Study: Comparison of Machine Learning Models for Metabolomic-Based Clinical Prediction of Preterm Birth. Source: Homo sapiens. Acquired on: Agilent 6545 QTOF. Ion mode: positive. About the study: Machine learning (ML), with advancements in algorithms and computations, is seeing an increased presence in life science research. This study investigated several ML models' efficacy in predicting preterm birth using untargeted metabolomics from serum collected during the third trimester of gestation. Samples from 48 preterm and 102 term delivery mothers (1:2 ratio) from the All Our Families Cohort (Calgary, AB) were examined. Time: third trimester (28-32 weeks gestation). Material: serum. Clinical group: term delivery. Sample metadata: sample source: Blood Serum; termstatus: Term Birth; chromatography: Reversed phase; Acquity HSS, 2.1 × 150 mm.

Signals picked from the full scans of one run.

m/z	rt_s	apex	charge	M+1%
142.976	193	5.6e2	-	-
126.091	193	5.4e2	-	-
239.031	193	7.7e2	-	-
277.123	193	5.6e2	-	-
208.095	194	2.9e3	-	-
380.253	194	7.6e2	-	-
143.070	194	7.0e2	-	-
334.173	194	5.5e2	-	-
125.986	195	2.4e3	-	-
215.089	195	2.3e3	-	-
183.100	195	5.3e2	-	-
283.165	196	1.3e3	-	-
102.033	196	4.9e2	-	-
249.065	196	4.6e2	-	-
323.157	196	2.7e3	-	-
165.112	196	8.5e2	-	-
214.143	196	8.0e2	-	-
164.068	196	7.8e2	-	-
165.052	196	5.2e2	-	-
276.143	196	4.9e2	-	-
140.107	196	3.1e3	1	11
257.099	196	2.9e3	-	-
237.084	196	1.3e3	-	-
175.034	196	5.4e2	-	-
381.198	196	4.8e2	-	-
220.146	197	1.6e3	-	-
335.157	197	8.2e2	-	-
491.656	197	7.8e2	2	44
221.091	197	5.5e2	-	-
244.128	197	5.3e2	-	-
130.966	197	7.7e2	-	-
222.144	197	5.0e2	-	-
185.115	197	2.2e3	-	-
109.101	197	4.7e2	-	-
158.002	198	7.9e2	-	-
250.105	198	1.4e3	-	-
196.095	198	7.3e2	-	-
222.112	198	5.5e2	-	-
209.078	199	1.8e3	-	-
269.119	199	4.7e2	-	-
191.092	199	1.3e3	-	-
187.076	199	8.0e2	-	-
181.084	200	3.2e3	-	-
225.073	200	2.0e3	-	-
199.058	200	1.7e3	-	-
152.107	200	1.2e3	-	-
192.099	200	5.6e2	-	-
195.074	200	1.4e3	-	-
582.298	201	2.1e3	1	26
197.128	201	5.7e2	-	-
211.094	201	2.4e3	-	-
182.079	201	1.9e3	-	-
277.116	201	1.1e3	-	-
180.101	201	5.1e2	-	-
167.067	201	5.1e2	-	-
542.294	201	3.2e3	1	26
127.075	201	2.9e3	-	-
89.531	201	1.2e3	-	-
260.149	201	6.8e2	-	-
201.044	202	7.3e2	-	-
167.997	202	6.2e2	-	-
124.043	202	5.6e2	-	-
324.141	202	5.2e2	-	-
293.090	202	4.7e2	-	-
432.209	202	2.2e3	1	21
247.049	202	1.4e3	-	-
139.073	202	7.8e2	-	-
98.536	202	5.9e2	-	-
109.064	202	4.9e2	-	-
367.149	202	3.0e3	1	17
171.099	202	1.3e3	-	-
334.173	202	1.1e3	-	-
351.151	202	1.0e3	-	-
289.125	202	6.1e2	-	-
202.108	202	1.2e3	-	-
215.089	202	1.1e3	-	-
61.509	202	6.0e2	-	-
367.183	203	2.3e3	-	-
425.189	203	2.2e3	1	21
163.034	203	1.7e3	-	-
521.334	203	9.4e2	-	-
395.178	203	6.5e2	-	-
184.097	203	1.9e3	-	-
170.081	203	7.1e2	-	-
211.144	203	5.8e2	-	-
321.141	203	2.2e3	1	16
437.311	203	8.2e2	-	-
316.162	203	6.7e2	-	-
156.102	203	4.9e2	-	-
178.084	204	3.3e3	1	10
223.108	204	2.3e3	-	-
299.159	204	1.2e3	-	-
225.122	204	9.8e2	-	-
267.169	204	8.6e2	-	-
294.147	204	7.4e2	-	-
358.183	204	5.9e2	-	-
239.148	204	1.2e3	-	-
139.052	204	6.7e2	-	-
202.086	204	5.1e2	-	-
102.092	205	5.2e2	-	-
256.175	205	4.6e2	-	-
173.018	205	1.2e3	-	-
107.541	205	1.1e3	-	-
87.028	205	8.6e2	-	-
223.144	205	7.7e2	-	-
166.085	206	3.0e3	-	-
219.054	206	1.7e3	-	-
133.051	206	7.1e2	-	-
73.065	206	6.7e2	-	-
569.291	206	5.9e2	-	-
180.063	206	1.0e3	-	-
111.044	206	1.0e3	-	-
167.001	206	7.7e2	-	-
548.379	206	6.6e2	-	-
228.092	206	6.1e2	-	-
205.045	206	5.3e2	-	-
126.091	206	4.6e2	-	-
307.162	206	7.7e2	-	-
346.173	206	6.5e2	-	-
284.110	207	1.4e3	-	-
693.366	207	1.2e3	1	33
241.155	207	9.8e2	-	-
117.102	207	9.2e2	-	-
485.246	207	4.5e2	-	-
267.133	207	1.6e3	-	-
462.220	207	5.3e2	-	-
441.331	208	2.6e3	1	22
379.183	208	2.0e3	1	17
200.128	208	1.0e3	-	-
91.054	208	8.6e2	-	-
335.091	208	7.3e2	-	-
275.110	208	1.9e3	-	-
142.065	208	1.7e3	-	-
160.076	208	1.6e3	-	-
302.147	208	1.4e3	-	-
115.054	208	1.0e3	-	-
406.194	208	7.7e2	-	-
447.133	208	7.5e2	-	-
651.223	208	6.0e2	-	-
203.054	208	4.8e2	-	-
130.065	208	3.3e3	1	12
143.072	208	2.2e3	-	-
249.061	208	2.1e3	1	14
117.057	208	1.5e3	-	-
142.539	208	9.7e2	-	-
635.324	208	8.4e2	1	38
431.167	208	5.8e2	-	-
350.206	208	4.5e2	-	-
270.095	209	1.4e3	-	-
289.049	209	1.3e3	-	-
243.047	209	6.9e2	-	-
420.209	209	6.3e2	-	-
301.125	209	3.1e3	1	14
431.225	209	3.1e3	-	-
373.191	209	1.1e3	-	-
256.115	209	7.1e2	-	-
515.282	209	1.9e3	1	24
596.313	209	5.2e2	-	-
520.261	209	4.9e2	-	-
401.214	209	4.6e2	-	-
531.277	210	4.7e2	-	-
217.067	210	4.5e2	-	-
464.235	210	2.1e3	1	24
200.091	210	8.2e2	-	-
208.103	210	4.7e2	-	-
114.091	210	3.1e3	-	-
289.125	210	1.8e3	-	-
269.099	210	7.1e2	-	-
321.096	211	4.7e2	-	-
185.115	211	2.2e3	1	11
172.053	211	1.2e3	-	-
299.111	211	7.7e2	-	-
297.093	211	6.4e2	-	-
177.051	211	4.6e2	-	-
193.084	211	1.8e3	-	-
233.063	212	9.7e2	-	-
122.020	212	5.9e2	-	-
241.104	212	3.1e3	1	13
281.112	212	2.4e3	1	12
173.108	212	1.6e3	-	-
321.150	212	7.5e2	-	-
115.075	212	5.1e2	-	-
144.102	212	4.9e2	-	-
237.159	212	1.2e3	-	-
258.108	212	5.9e2	-	-
253.154	212	5.6e2	-	-
189.123	213	7.5e2	-	-
397.305	213	7.4e2	-	-
167.068	213	1.9e3	-	-
199.058	213	1.0e3	-	-
189.014	213	4.6e2	-	-
337.172	213	1.8e3	1	18
197.128	213	1.5e3	-	-
374.203	213	6.1e2	-	-
286.125	213	4.6e2	-	-
271.115	214	2.4e3	-	-
693.366	214	9.0e2	1	37
335.157	214	8.7e2	-	-
575.303	214	7.3e2	-	-
388.183	214	6.1e2	-	-
325.125	214	6.0e2	-	-
568.259	214	5.1e2	-	-
170.021	214	4.8e2	-	-
193.045	214	7.7e2	-	-
419.232	214	6.7e2	-	-
210.044	214	6.6e2	-	-
291.132	214	6.5e2	-	-
224.592	214	4.7e2	-	-
411.230	214	4.6e2	-	-
131.036	214	2.8e3	-	-
261.064	214	2.4e3	-	-
226.016	214	1.8e3	-	-
299.080	214	1.6e3	-	-
96.520	214	1.1e3	-	-
215.023	214	8.4e2	-	-
479.123	214	6.5e2	-	-
454.191	214	4.6e2	-	-
150.044	215	3.2e3	-	-
187.096	215	1.9e3	-	-
126.039	215	1.0e3	-	-
379.133	215	9.1e2	-	-
187.028	215	8.4e2	-	-
106.027	215	6.0e2	-	-
448.240	215	1.9e3	1	22
582.298	215	1.4e3	1	23
546.296	215	9.0e2	-	-
165.138	215	5.4e2	-	-
209.129	215	2.2e3	-	-
618.317	215	6.2e2	-	-
103.590	215	6.1e2	-	-
148.112	215	5.6e2	-	-
267.082	215	4.9e2	-	-
103.089	216	3.2e3	-	-
168.100	216	1.3e3	-	-
128.106	216	1.0e3	-	-
184.169	216	2.7e3	1	15
245.099	216	2.3e3	-	-
121.088	216	2.2e3	-	-
543.282	216	2.0e3	1	25
410.227	216	2.0e3	-	-
126.091	216	1.2e3	-	-
245.135	216	8.4e2	-	-
728.381	216	4.6e2	-	-
617.314	216	1.8e3	-	-
91.505	216	6.5e2	-	-
345.152	216	4.9e2	-	-
180.063	216	4.9e2	-	-
132.102	217	2.8e3	-	-
211.058	217	1.5e3	-	-
259.151	217	1.4e3	-	-
243.120	217	1.3e3	-	-
216.055	217	5.9e2	-	-
200.128	217	5.0e2	-	-
303.141	217	1.7e3	-	-
95.086	217	9.0e2	-	-
320.165	217	6.2e2	-	-
393.198	217	5.0e2	-	-
221.078	217	1.3e3	-	-
515.283	217	9.7e2	-	-
197.085	217	8.9e2	-	-
182.081	218	1.2e3	-	-
194.079	218	5.8e2	-	-
174.092	218	5.5e2	-	-
275.136	218	1.7e3	1	15
374.204	218	7.0e2	-	-
175.084	218	5.6e2	-	-
653.361	218	4.6e2	-	-
189.123	219	1.1e3	-	-
215.089	219	2.3e3	-	-
437.225	219	1.3e3	-	-
556.309	219	7.9e2	-	-
222.074	219	6.0e2	-	-
467.176	219	4.9e2	-	-
106.041	220	7.6e2	-	-
96.081	220	5.9e2	-	-
97.036	220	3.0e3	-	-
117.549	220	2.6e3	-	-
171.099	220	1.5e3	-	-
413.215	220	2.9e3	1	24
198.044	220	2.2e3	-	-
125.536	220	6.1e2	-	-
198.083	220	4.7e2	-	-
90.976	220	4.6e2	-	-
234.110	221	2.8e3	1	13
122.547	221	5.8e2	-	-
253.105	221	5.2e2	-	-
213.073	221	1.1e3	-	-
207.063	221	7.3e2	-	-
531.314	222	1.5e3	-	-
272.185	222	1.1e3	-	-
172.097	222	8.7e2	-	-
158.096	222	7.1e2	-	-
344.157	222	1.6e3	-	-
184.097	222	8.1e2	-	-
265.115	222	5.9e2	-	-
595.294	222	9.0e2	1	32
574.316	222	6.1e2	-	-
282.844	222	4.8e2	-	-
238.105	223	9.5e2	-	-
408.237	223	8.3e2	-	-
300.202	223	7.1e2	-	-
101.949	223	6.4e2	-	-
265.191	223	5.8e2	-	-
195.099	223	2.7e3	-	-
217.098	223	1.8e3	-	-
254.162	223	7.4e2	-	-
283.174	223	7.0e2	-	-
521.295	223	4.8e2	-	-
122.045	223	2.0e3	-	-
136.046	223	1.1e3	-	-
110.536	223	1.0e3	-	-
297.093	223	7.9e2	-	-
112.075	223	6.1e2	-	-
131.049	224	3.2e3	-	-
573.313	224	2.6e3	-	-
102.091	224	2.4e3	-	-
163.073	224	1.8e3	-	-
130.030	224	8.1e2	-	-
102.032	224	6.6e2	-	-
335.157	224	2.7e3	1	17
225.043	224	2.2e3	-	-
187.096	224	1.2e3	-	-
243.054	224	8.6e2	-	-
120.081	224	7.5e2	-	-
90.022	224	7.5e2	-	-
464.235	224	6.8e2	-	-
180.578	224	6.6e2	-	-
156.138	224	4.9e2	-	-
169.086	224	1.6e3	-	-
249.070	224	1.5e3	-	-
133.539	224	9.0e2	-	-
192.072	224	6.8e2	-	-
544.280	224	5.1e2	-	-
159.050	224	4.7e2	-	-
515.283	225	2.3e3	1	22
151.076	225	1.0e3	-	-
142.544	225	8.9e2	-	-
333.177	225	5.0e2	-	-
127.041	225	4.7e2	-	-
589.319	225	3.5e3	-	-
653.362	225	2.5e3	-	-
365.176	225	8.3e2	-	-
273.129	225	5.4e2	-	-
352.222	226	1.1e3	-	-
159.112	226	8.2e2	-	-
252.133	226	5.7e2	-	-
330.178	226	2.4e3	-	-
245.099	226	1.4e3	-	-
226.111	226	5.8e2	-	-
499.251	226	5.0e2	-	-
140.107	227	2.1e3	-	-
239.138	227	1.5e3	-	-
277.095	227	4.7e2	-	-
319.135	227	1.7e3	-	-
321.049	227	5.2e2	-	-
266.136	227	4.9e2	-	-
211.144	227	4.5e2	-	-
185.079	228	1.5e3	-	-
388.183	228	1.2e3	-	-
408.247	228	5.5e2	-	-
168.100	228	1.3e3	-	-
193.084	228	9.3e2	-	-
144.102	229	9.9e2	-	-
123.092	229	6.1e2	-	-
283.114	229	5.7e2	-	-
410.227	229	5.1e2	-	-
195.063	229	5.0e2	-	-
804.434	229	4.9e2	-	-
236.089	229	4.9e2	-	-
221.078	229	3.2e3	1	11
178.084	229	3.2e3	-	-
205.084	229	1.5e3	-	-
171.113	229	1.4e3	-	-
174.057	229	1.1e3	-	-
344.157	229	9.7e2	-	-
125.107	229	7.2e2	-	-
272.124	229	6.2e2	-	-
472.218	229	5.7e2	-	-
464.236	229	1.2e3	2	50
122.053	229	9.7e2	-	-
590.322	229	9.7e2	-	-
156.101	229	5.5e2	-	-
229.104	230	3.1e3	1	13
315.148	230	1.5e3	3	46
197.128	230	6.3e2	-	-
475.228	230	4.7e2	-	-
158.154	230	1.8e3	-	-
169.133	230	1.6e3	-	-
295.129	230	1.1e3	-	-
243.083	230	5.9e2	-	-
505.301	230	2.3e3	-	-
197.079	230	2.2e3	-	-
546.296	230	2.1e3	1	18
182.034	230	1.2e3	-	-
291.131	230	7.2e2	-	-
575.303	230	6.9e2	-	-
263.138	230	6.7e2	-	-
144.081	231	1.3e3	-	-
160.052	231	1.2e3	-	-
240.121	231	1.0e3	-	-
